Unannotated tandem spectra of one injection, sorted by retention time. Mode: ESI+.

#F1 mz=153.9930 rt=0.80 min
71.9407 <61>
89.9510 <8>
102.0220 <7>
103.0253 <4>
107.0009 <5>
109.9587 <11>
112.9668 <100>
113.0093 <2>
113.9636 <4>
120.0323 <4>
130.0165 <22>
130.9771 <45>
131.0200 <24>
131.9740 <3>
148.0267 <5>
149.0307 <6>

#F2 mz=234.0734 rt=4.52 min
121.0648 <10>
145.1923 <4>
148.1707 <3>
187.9649 <4>
210.9467 <3>
216.0628 <13>
234.0734 <100>

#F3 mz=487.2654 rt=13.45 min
64.0196 <3>
83.0607 <7>
95.0855 <2>
109.1008 <2>
121.1008 <3>
135.1164 <2>
293.2074 <7>
469.3362 <6>
487.2597 <100>

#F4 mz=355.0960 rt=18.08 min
57.0704 <55>
100.0758 <11>
156.1379 <100>
355.0956 <37>

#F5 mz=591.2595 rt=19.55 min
335.2184 <1>
531.2377 <11>
591.2587 <100>

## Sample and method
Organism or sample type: Solanum cladotrichum
MS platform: Q Exactive Plus
Preparation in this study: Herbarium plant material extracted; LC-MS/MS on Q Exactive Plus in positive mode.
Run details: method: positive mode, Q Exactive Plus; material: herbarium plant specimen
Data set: RFA Herbarium Solanum samples 2018
Tags: Solanum, Herbarium
MassIVE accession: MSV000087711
